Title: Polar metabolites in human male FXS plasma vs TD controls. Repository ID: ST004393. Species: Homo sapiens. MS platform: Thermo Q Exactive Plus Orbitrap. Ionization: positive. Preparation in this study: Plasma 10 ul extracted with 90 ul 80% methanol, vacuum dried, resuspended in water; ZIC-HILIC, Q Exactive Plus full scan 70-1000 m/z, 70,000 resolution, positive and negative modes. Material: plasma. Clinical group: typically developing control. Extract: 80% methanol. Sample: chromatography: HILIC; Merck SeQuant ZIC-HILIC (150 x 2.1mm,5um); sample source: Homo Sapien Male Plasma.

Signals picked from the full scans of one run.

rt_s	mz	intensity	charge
147	278.247	1.1e5	-
147	222.112	1.0e5	-
147	111.044	8.2e4	-
147	562.326	7.2e4	-
147	140.070	7.2e4	-
147	820.524	7.1e4	-
148	125.107	3.6e5	-
148	332.242	2.7e5	-
148	105.037	1.4e5	-
148	330.227	1.1e5	-
148	214.099	7.8e4	-
148	339.311	7.1e4	-
148	122.085	6.2e4	-
150	192.138	4.4e5	-
150	110.060	2.2e5	-
150	143.118	1.9e5	-
150	211.180	1.7e5	-
150	248.169	9.2e4	-
150	167.118	8.0e4	-
150	333.168	7.9e4	-
150	280.121	7.0e4	-
151	144.102	2.3e5	-
151	155.118	1.9e5	-
151	194.092	1.5e5	-
151	630.617	1.4e5	-
151	255.243	8.2e4	-
151	118.090	8.1e4	-
151	725.555	7.2e4	-
151	824.553	7.2e4	-
151	193.108	5.2e4	-
153	212.118	3.5e5	-
153	368.424	1.5e5	-
153	98.060	1.2e5	-
153	133.086	9.9e4	-
153	628.601	7.7e4	-
153	155.154	7.3e4	-
153	632.632	6.6e4	-
153	208.133	6.5e4	-
153	175.108	5.7e4	-
153	259.190	4.9e4	-
154	190.107	2.4e5	-
154	96.081	1.1e5	-
154	118.082	9.2e4	-
154	164.067	8.6e4	-
154	177.095	7.6e4	-
154	123.079	6.8e4	-
154	228.123	5.4e4	-
155	227.175	1.3e5	-
155	147.055	6.3e4	-
155	206.154	6.3e4	-
155	177.066	5.1e4	-
155	207.028	5.0e4	-
157	130.086	3.9e5	-
157	181.026	9.1e4	-
157	115.089	6.7e4	-
157	316.189	5.6e4	-
158	122.086	8.0e4	-
160	150.077	2.8e5	-
160	178.131	1.1e5	-
160	104.111	1.0e5	-
160	230.149	9.8e4	-
160	261.088	7.5e4	-
160	126.077	7.3e4	-
160	164.082	5.5e4	-
160	212.105	5.4e4	-
161	87.100	3.4e5	-
161	232.040	2.4e5	-
161	272.185	1.5e5	-
161	178.114	1.4e5	-
161	177.102	8.3e4	-
161	140.069	6.7e4	-
161	121.076	6.1e4	-
161	227.102	5.9e4	-
161	128.090	4.8e4	-
163	138.091	2.2e5	-
163	135.047	8.4e4	-
163	193.154	5.6e4	-
163	129.055	5.6e4	-
163	205.097	5.4e4	-
164	312.362	1.9e5	-
164	111.044	6.8e4	-
164	216.066	6.7e4	-
164	179.092	5.3e4	-
166	137.059	2.0e5	-
166	203.054	1.3e5	-
166	284.185	1.1e5	-
166	604.602	1.1e5	-
166	166.032	7.6e4	-
166	150.112	6.6e4	-
166	251.054	6.4e4	-
166	332.331	5.8e4	-
166	222.123	5.1e4	-
167	71.073	9.7e4	-
167	242.284	7.8e4	-
168	183.113	1.7e5	-
168	116.082	8.7e4	-
168	175.086	8.6e4	-
168	130.097	5.9e4	-
168	181.108	4.9e4	-
170	89.060	1.3e5	-
